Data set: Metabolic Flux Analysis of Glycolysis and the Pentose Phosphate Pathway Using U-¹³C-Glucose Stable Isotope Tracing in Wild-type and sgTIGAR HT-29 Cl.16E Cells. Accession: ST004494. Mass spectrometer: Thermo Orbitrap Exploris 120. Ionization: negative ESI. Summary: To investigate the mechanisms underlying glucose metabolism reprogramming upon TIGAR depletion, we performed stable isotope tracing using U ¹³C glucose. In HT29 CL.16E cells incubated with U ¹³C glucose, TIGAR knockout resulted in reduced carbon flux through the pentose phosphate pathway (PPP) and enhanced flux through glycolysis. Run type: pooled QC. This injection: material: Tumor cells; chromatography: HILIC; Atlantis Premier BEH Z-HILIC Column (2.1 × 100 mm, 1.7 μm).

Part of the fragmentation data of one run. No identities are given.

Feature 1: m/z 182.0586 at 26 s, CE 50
mass       INTENSITY
=====================
50.9709    91
58.9015    100
62.8919    92

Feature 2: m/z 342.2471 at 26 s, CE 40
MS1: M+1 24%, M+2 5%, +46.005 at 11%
mass       INTENSITY
=====================
61.9884    5
201.0718   21
202.0788   100
203.0867   77
252.2701   3
298.2563   16
300.9836   3

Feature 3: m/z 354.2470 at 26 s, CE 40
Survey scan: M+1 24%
mass       INTENSITY
=====================
59.0142    4
61.9884    22
62.9643    9
79.9577    5
83.9309    5
84.0464    4
116.0722   10
201.0718   23
202.0788   100
203.0873   84
256.2370   6
269.1318   10
313.6865   3

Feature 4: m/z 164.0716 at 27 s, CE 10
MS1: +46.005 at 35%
mass       INTENSITY
=====================
147.0454   27
164.0711   100

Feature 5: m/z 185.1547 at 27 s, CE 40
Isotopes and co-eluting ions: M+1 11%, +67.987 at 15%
mass       INTENSITY
=====================
184.9843   1
185.0983   1
185.1546   100

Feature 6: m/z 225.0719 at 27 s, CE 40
mass       INTENSITY
=====================
74.9907    7
76.9874    3
78.9590    7
94.9362    100
108.9905   4
111.9394   3
151.0067   3
169.0091   9
181.1592   16
201.0711   20
202.0788   65
203.0868   51
207.1381   4
225.0720   83

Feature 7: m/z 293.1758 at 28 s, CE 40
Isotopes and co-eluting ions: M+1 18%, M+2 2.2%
mass       INTENSITY
=====================
71.0139    7
96.9601    5
136.0900   5
177.0914   5
192.1154   10
193.1598   11
201.0715   6
202.0788   23
203.0870   20
205.1232   5
220.1470   49
221.1548   100
236.1056   68
293.1771   15

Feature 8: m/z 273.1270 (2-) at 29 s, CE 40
mass       INTENSITY
=====================
72.9932    4
79.9574    3
87.0449    2
96.9601    100
201.0715   7
202.0788   30
203.0868   25
273.1273   60
449.2945   12
450.2968   3

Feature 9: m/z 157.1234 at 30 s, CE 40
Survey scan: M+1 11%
mass       INTENSITY
=====================
157.0889   1
157.1234   100
157.1572   1
157.1763   1

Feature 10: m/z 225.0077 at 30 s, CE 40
mass       INTENSITY
=====================
74.9908    11
93.0013    9
125.0972   3
149.0097   2
150.9892   7
157.1238   2
181.1596   8
201.0712   7
202.0788   39
203.0868   33
207.1391   2
208.9762   100
225.0051   98

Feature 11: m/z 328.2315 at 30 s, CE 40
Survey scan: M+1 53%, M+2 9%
mass       INTENSITY
=====================
61.9888    3
91.9921    3
201.0714   20
202.0788   100
203.0868   76
206.8145   4

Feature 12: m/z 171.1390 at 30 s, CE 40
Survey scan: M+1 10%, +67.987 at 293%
mass       INTENSITY
=====================
79.8828    3
171.1390   100

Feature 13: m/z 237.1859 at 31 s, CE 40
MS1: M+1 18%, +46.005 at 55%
mass       INTENSITY
=====================
59.0138    29
78.9591    4
155.1075   4
193.1216   5
193.1592   4
194.9821   10
201.0705   25
202.0788   100
202.9779   4
203.0866   87
237.1854   56

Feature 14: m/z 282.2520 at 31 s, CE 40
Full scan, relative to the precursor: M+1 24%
mass       INTENSITY
=====================
96.9604    3
133.8817   3
176.1882   3
201.0718   17
202.0788   100
203.0869   74
218.0694   3
238.1887   4
244.2290   3
264.9016   3
282.2525   85

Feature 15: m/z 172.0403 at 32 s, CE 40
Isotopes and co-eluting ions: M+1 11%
mass       INTENSITY
=====================
144.0455   100
172.0404   94

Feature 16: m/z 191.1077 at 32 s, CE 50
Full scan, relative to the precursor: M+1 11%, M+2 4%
mass       INTENSITY
=====================
79.9575    100
86.3773    6
114.0033   5
135.0829   5
153.5077   5

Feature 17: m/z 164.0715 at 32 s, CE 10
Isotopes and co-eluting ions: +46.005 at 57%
mass       INTENSITY
=====================
147.0450   16
164.0722   100

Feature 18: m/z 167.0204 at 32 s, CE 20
mass       INTENSITY
=====================
68.9959    100
149.0097   46
167.0209   53

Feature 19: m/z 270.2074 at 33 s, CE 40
mass       INTENSITY
=====================
52.9090    4
59.0139    4
61.9884    5
72.9932    7
201.0720   25
202.0788   100
203.0871   86
209.1911   9
253.1791   8
270.2086   39

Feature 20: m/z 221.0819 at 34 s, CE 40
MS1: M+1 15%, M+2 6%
mass       INTENSITY
=====================
59.0141    4
71.0502    2
178.9843   3
183.0083   2
201.0717   20
202.0788   100
202.9783   3
203.0872   82

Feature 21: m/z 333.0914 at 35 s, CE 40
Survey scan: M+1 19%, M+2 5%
mass       INTENSITY
=====================
74.0073    7
166.0223   2
168.0986   3
192.0495   3
195.0443   2
201.0721   26
202.0788   100
203.0868   90

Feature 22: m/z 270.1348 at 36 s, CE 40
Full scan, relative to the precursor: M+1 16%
mass       INTENSITY
=====================
51.9857    2
175.9630   2
183.0650   2
201.0721   23
202.0788   100
202.9776   2
203.0870   79
270.1367   4

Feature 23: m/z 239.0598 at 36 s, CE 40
mass       INTENSITY
=====================
59.0139    3
61.9884    4
74.9911    6
91.0221    9
93.0018    5
149.0102   4
201.0718   16
202.0788   71
202.9772   2
203.0870   59
223.0285   100
223.0569   4

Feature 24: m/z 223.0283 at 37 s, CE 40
mass       INTENSITY
=====================
55.0866    3
74.9908    8
75.9904    3
93.0022    3
149.0093   5
150.0095   6
201.0718   29
202.0788   100
203.0868   88
207.9982   4

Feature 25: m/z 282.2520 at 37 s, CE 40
mass       INTENSITY
=====================
61.9885    3
157.1000   2
201.0715   25
202.0788   100
203.0513   3
203.0872   79
282.2531   25

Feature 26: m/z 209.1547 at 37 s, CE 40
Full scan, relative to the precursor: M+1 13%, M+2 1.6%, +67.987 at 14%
mass       INTENSITY
=====================
53.9165    2
62.9643    3
88.0902    3
120.0221   4
121.0296   15
166.9112   3
201.0717   21
202.0788   100
203.0867   85
209.1548   25

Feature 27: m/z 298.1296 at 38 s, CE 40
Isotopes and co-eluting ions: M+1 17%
mass       INTENSITY
=====================
151.0773   3
192.8943   3
201.0717   20
202.0788   100
202.9776   3
203.0870   85
254.1409   3
298.1316   10

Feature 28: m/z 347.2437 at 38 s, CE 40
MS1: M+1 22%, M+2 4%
mass       INTENSITY
=====================
61.9885    3
201.0715   26
201.1122   3
202.0788   100
203.0867   84
347.2446   30

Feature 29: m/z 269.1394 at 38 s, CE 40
mass       INTENSITY
=====================
50.9831    2
72.9935    7
164.9315   3
184.9208   3
201.0715   28
202.0788   100
203.0520   3
203.0870   79
225.1535   3
226.9316   6

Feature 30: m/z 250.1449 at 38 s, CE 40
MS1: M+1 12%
mass       INTENSITY
=====================
61.9884    3
201.0708   22
202.0788   100
203.0868   69
212.8320   3
250.1446   35

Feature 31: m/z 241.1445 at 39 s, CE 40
mass       INTENSITY
=====================
59.0141    3
61.9885    4
127.1391   2
184.0024   2
197.1548   6
201.0716   24
202.0788   100
203.0870   82
225.0266   18

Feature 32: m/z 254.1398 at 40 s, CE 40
mass       INTENSITY
=====================
95.9705    3
104.9972   3
112.8616   3
137.1789   4
167.0719   8
180.0673   14
201.0712   25
202.0788   100
202.9786   3
203.0867   81
254.1418   7

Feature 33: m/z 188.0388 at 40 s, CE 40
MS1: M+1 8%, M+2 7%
mass       INTENSITY
=====================
61.9885    31
79.9575    66
80.9656    20
84.9895    17
106.9803   20
141.8681   52
159.8793   29
188.0384   100

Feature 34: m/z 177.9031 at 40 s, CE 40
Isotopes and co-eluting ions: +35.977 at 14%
mass       INTENSITY
=====================
52.5936    15
61.9880    18
76.3829    15
110.5910   16
160.1696   16
177.9031   100

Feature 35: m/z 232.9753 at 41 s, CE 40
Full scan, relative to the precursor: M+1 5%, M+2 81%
mass       INTENSITY
=====================
59.0139    88
59.9793    3
63.9315    3
188.9862   5
194.8574   3
201.0711   18
202.0788   100
203.0868   76
214.9141   13

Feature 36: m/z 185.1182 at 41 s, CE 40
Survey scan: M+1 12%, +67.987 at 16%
mass       INTENSITY
=====================
118.9930   41
185.1183   100

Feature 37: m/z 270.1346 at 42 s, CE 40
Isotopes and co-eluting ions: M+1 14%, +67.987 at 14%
mass       INTENSITY
=====================
57.9257    4
61.9684    3
100.0401   3
174.0507   3
183.0665   5
201.0720   14
202.0788   100
203.0872   71
217.8475   4
270.1360   7

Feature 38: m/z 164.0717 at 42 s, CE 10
mass       INTENSITY
=====================
116.0888   18
127.0843   20
137.0024   20
141.1574   18
148.1730   19
164.0700   100

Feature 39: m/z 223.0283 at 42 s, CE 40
mass       INTENSITY
=====================
61.9883    3
74.9909    15
75.9901    3
80.8722    3
92.9642    3
93.0020    4
117.8909   4
149.0101   4
150.0102   6
201.0716   20
202.0788   100
203.0873   63
207.9983   4

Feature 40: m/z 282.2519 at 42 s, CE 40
mass       INTENSITY
=====================
61.9885    3
85.0367    3
98.0222    3
149.8512   4
152.8773   3
166.0093   4
201.0724   19
202.0788   100
203.0864   85
208.2597   3
282.2524   33

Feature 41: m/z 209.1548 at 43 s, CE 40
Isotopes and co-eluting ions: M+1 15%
mass       INTENSITY
=====================
62.9641    4
121.0297   13
184.9208   5
201.0728   21
202.0788   100
203.0869   74
209.1549   48

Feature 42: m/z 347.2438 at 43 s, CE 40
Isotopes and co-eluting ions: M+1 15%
mass       INTENSITY
=====================
61.9885    3
100.9233   3
201.0713   21
202.0788   100
203.0868   85
215.7550   3
265.1028   3
347.2447   24

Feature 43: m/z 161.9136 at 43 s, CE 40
mass       INTENSITY
=====================
61.9885    8
102.9932   6
115.9207   100
117.9285   30
118.9267   6
120.0314   7
161.9136   24

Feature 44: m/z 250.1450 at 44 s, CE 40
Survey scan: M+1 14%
mass       INTENSITY
=====================
61.9885    9
103.1045   3
137.1764   3
142.0898   3
201.0718   20
202.0788   100
202.1026   5
203.0867   77
250.1455   48

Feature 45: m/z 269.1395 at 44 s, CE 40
mass       INTENSITY
=====================
72.9932    7
89.9254    3
164.9311   4
201.0716   21
202.0788   100
203.0868   76
226.9310   4
237.0937   3

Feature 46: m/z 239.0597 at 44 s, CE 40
mass       INTENSITY
=====================
59.0140    3
74.9910    4
91.0223    8
93.0015    4
116.9288   3
149.0096   3
194.9067   3
201.0715   7
202.0788   37
203.0871   30
206.9958   3
223.0285   100
223.0569   3

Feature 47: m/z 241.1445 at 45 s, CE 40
mass       INTENSITY
=====================
59.0139    4
192.9381   3
197.1547   14
201.0712   20
202.0788   100
203.0864   93
225.0262   32

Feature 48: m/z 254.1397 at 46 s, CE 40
mass       INTENSITY
=====================
167.0714   9
180.0671   18
194.9617   3
201.0721   28
202.0788   100
202.9776   4
203.0867   87
210.1578   8
254.1397   6

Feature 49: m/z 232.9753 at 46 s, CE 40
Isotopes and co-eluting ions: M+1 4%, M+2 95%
mass       INTENSITY
=====================
59.0138    81
67.0615    3
118.9976   4
169.0485   5
188.9876   8
201.0722   22
202.0788   100
203.0865   76
214.9145   12
232.9762   6

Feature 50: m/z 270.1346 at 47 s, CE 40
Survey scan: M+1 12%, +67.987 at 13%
mass       INTENSITY
=====================
91.0345    3
183.0664   4
201.0719   22
202.0583   3
202.0788   100
203.0869   88
223.1329   4
270.1351   9

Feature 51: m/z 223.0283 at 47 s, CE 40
mass       INTENSITY
=====================
55.9264    3
74.9907    9
93.0015    11
149.0099   7
150.0098   10
201.0719   18
202.0788   100
203.0870   82
207.9978   6

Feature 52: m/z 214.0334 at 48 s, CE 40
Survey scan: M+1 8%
mass       INTENSITY
=====================
61.9884    55
101.9803   3
129.0559   9
177.9040   8
201.0718   32
202.0788   100
202.1025   5
203.0866   91

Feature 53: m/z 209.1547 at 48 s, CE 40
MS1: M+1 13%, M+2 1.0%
mass       INTENSITY
=====================
59.0143    3
121.0300   12
184.9214   7
201.0722   25
202.0788   100
202.9760   4
203.0872   88
209.1551   48

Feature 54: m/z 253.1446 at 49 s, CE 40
mass       INTENSITY
=====================
142.9176   3
171.1024   5
201.0715   20
202.0574   2
202.0788   100
203.0866   80
209.1543   25

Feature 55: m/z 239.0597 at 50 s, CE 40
mass       INTENSITY
=====================
59.0139    2
74.9909    5
91.0223    7
93.0014    5
116.9287   3
149.0101   4
194.9062   3
201.0717   8
202.0788   44
203.0869   34
206.9973   3
222.9995   2
223.0284   100
223.0573   3

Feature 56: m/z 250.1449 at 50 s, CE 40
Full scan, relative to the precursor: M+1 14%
mass       INTENSITY
=====================
61.9885    6
85.9842    3
201.0720   21
202.0788   100
203.0870   80
236.9090   3
250.1452   51

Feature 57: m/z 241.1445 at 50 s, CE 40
mass       INTENSITY
=====================
59.0141    4
61.9884    5
197.1542   7
201.0723   22
202.0554   3
202.0788   100
203.0868   77
225.0261   30
228.8567   3

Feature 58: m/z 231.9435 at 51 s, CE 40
mass       INTENSITY
=====================
59.0140    7
61.9883    38
111.8458   4
146.9663   10
201.0714   28
202.0788   100
203.0868   92

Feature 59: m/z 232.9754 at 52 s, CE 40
mass       INTENSITY
=====================
57.9757    44
59.0139    76
64.9851    3
94.9805    3
110.9403   14
168.9154   13
169.0484   8
174.8838   23
188.9860   7
201.0715   18
202.0788   100
203.0871   71
214.9147   13
232.9753   5

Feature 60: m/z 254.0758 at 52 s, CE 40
mass       INTENSITY
=====================
61.9884    36
100.8789   4
110.9818   4
167.0720   9
180.0664   18
197.0702   5
201.0714   22
202.0788   100
203.0509   4
203.0870   81
227.0654   5

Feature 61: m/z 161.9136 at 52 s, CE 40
mass       INTENSITY
=====================
81.0113    6
115.9209   100
117.9288   20
161.9137   11

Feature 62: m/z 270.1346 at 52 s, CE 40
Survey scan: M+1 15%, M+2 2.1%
mass       INTENSITY
=====================
138.0683   3
201.0719   23
202.0788   100
203.0869   83
219.0826   3
270.1349   7

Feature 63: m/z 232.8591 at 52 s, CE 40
mass       INTENSITY
=====================
57.9757    21
59.0139    59
69.0632    3
110.9404   8
168.9154   8
169.0484   4
174.8838   14
188.9856   4
201.0724   18
202.0788   100
203.0869   75
214.9140   9
232.8599   19

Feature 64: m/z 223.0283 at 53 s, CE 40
mass       INTENSITY
=====================
74.9912    6
75.9904    3
81.9964    3
93.0013    12
149.0096   5
150.0105   5
186.9366   3
201.0717   25
202.0788   100
203.0872   80
206.9930   3
207.9961   3

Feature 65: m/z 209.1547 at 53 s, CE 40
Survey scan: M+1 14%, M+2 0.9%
mass       INTENSITY
=====================
61.9884    3
121.0299   8
164.9304   3
166.9102   3
184.9200   4
201.0720   22
202.0788   100
203.0867   81
209.1544   40

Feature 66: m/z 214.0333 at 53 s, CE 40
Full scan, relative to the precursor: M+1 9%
mass       INTENSITY
=====================
61.9884    82
101.9810   10
127.1636   3
129.0562   15
139.9928   3
177.9035   5
201.0718   20
202.0788   100
203.0868   74

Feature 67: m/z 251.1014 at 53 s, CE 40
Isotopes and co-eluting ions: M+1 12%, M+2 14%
mass       INTENSITY
=====================
84.9906    18
134.9170   3
142.0871   15
201.0708   23
202.0788   100
202.9765   4
203.0497   3
203.0867   88

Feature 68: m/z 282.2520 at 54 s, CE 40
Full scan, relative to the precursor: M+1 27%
mass       INTENSITY
=====================
69.9353    3
74.9511    3
201.0713   22
202.0788   100
203.0511   3
203.0868   81
261.8461   3
282.2514   23

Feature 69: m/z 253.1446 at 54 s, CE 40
mass       INTENSITY
=====================
171.1031   3
201.0719   22
202.0788   100
202.1027   6
203.0868   77
209.1550   21
250.2809   2

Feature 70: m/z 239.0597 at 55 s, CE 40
mass       INTENSITY
=====================
59.0139    4
74.9911    5
91.0220    11
93.0016    6
116.9288   5
149.0096   3
194.9066   3
201.0704   12
202.0788   47
202.1028   3
203.0867   36
206.9969   3
223.0284   100
223.0567   4

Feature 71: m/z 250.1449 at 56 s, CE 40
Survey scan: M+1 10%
mass       INTENSITY
=====================
61.9882    5
201.0711   22
202.0788   100
203.0867   87
250.1449   46

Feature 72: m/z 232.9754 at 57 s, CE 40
mass       INTENSITY
=====================
59.0139    49
169.0488   4
188.9853   4
201.0717   20
202.0788   100
203.0871   70
214.9148   10
232.9759   3

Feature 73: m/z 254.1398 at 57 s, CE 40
mass       INTENSITY
=====================
61.9884    33
110.9813   4
167.0713   7
180.0664   14
197.0696   4
201.0717   20
202.0788   100
203.0870   79
254.1418   10

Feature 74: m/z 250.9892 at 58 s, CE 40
mass       INTENSITY
=====================
84.9904    22
99.9261    14
138.0568   4
142.0871   18
166.0514   4
188.9898   5
201.0719   17
202.0788   100
203.0871   76
206.9985   5
220.9778   3
225.0104   4
232.9784   8
250.9893   19

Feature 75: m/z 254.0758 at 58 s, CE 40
mass       INTENSITY
=====================
59.0062    4
61.9885    37
101.9811   5
110.9818   9
142.0876   4
167.0714   6
169.0987   4
180.0669   16
201.0717   26
202.0788   100
202.1026   5
203.0869   80
210.1585   6
247.1148   3

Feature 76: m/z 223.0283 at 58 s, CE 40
mass       INTENSITY
=====================
74.0234    3
74.9907    8
75.9909    4
93.0013    11
138.9726   4
149.0097   4
150.0103   7
201.0715   26
202.0788   100
203.0867   80
207.9978   6

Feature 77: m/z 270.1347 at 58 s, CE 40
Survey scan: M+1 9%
mass       INTENSITY
=====================
139.0765   4
201.0719   27
202.0788   100
202.9772   5
203.0867   80
270.1360   9

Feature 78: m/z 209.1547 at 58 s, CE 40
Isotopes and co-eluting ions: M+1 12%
mass       INTENSITY
=====================
106.8634   3
120.0219   5
121.0298   13
201.0713   22
202.0788   100
203.0865   69
209.1547   42

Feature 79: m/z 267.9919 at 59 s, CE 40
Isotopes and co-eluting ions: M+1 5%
mass       INTENSITY
=====================
100.9337   6
116.9286   26
138.0575   3
141.0236   4
166.0510   3
172.8271   3
201.0713   22
202.0559   6
202.0788   100
203.0870   74
249.9816   4

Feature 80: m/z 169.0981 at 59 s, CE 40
mass       INTENSITY
=====================
107.0381   3
108.0411   6
109.0490   18
121.0532   3
122.0566   17
122.8942   4
123.0648   63
136.0361   4
138.0565   4
139.0600   20
150.9892   17
151.0597   100
152.9685   6
167.0546   25

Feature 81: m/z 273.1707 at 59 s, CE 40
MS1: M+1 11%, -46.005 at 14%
mass       INTENSITY
=====================
129.0927   10
201.0718   20
202.0788   100
203.0865   80
273.1716   17

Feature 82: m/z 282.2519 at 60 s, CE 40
mass       INTENSITY
=====================
50.0554    3
130.8542   4
201.0720   21
202.0788   100
203.0875   73
282.2516   26

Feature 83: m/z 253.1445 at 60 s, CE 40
mass       INTENSITY
=====================
61.9885    4
166.0941   3
201.0709   23
202.0574   3
202.0788   100
203.0867   81
206.2227   3
209.1553   21

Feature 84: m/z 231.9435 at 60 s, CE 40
mass       INTENSITY
=====================
59.0139    7
61.9884    41
84.8872    3
100.9338   4
104.0975   4
146.9662   11
201.0724   16
202.0788   100
203.0870   87

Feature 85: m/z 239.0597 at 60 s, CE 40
mass       INTENSITY
=====================
59.0140    4
61.9884    3
74.9907    7
91.0221    8
93.0014    5
116.9289   3
149.0102   5
194.9052   3
201.0725   9
202.0788   51
202.1030   3
203.0868   38
223.0000   3
223.0283   100

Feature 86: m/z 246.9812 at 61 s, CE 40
mass       INTENSITY
=====================
59.0138    14
141.0170   6
149.1293   4
201.0712   23
202.0788   100
203.0866   86

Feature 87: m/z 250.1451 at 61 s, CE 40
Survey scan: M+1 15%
mass       INTENSITY
=====================
61.9885    10
100.9334   4
201.0714   28
202.0788   100
202.1029   6
203.0865   77
250.1447   47

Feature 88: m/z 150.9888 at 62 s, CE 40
mass       INTENSITY
=====================
85.0262    24
123.0647   100
150.9897   61

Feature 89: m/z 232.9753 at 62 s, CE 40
mass       INTENSITY
=====================
59.0139    51
62.9489    4
201.0719   24
202.0560   3
202.0788   100
202.9765   4
203.0867   91
214.9143   13

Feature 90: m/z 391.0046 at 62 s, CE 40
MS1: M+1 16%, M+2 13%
mass       INTENSITY
=====================
61.9885    6
83.9530    4
94.1173    4
99.0554    4
175.9991   4
201.0714   23
202.0788   100
203.0866   96
271.0781   22
391.0053   51

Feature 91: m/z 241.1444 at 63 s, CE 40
mass       INTENSITY
=====================
61.9885    6
138.0270   3
197.1551   8
201.0714   17
202.0565   3
202.0788   100
203.0869   83
225.0254   27
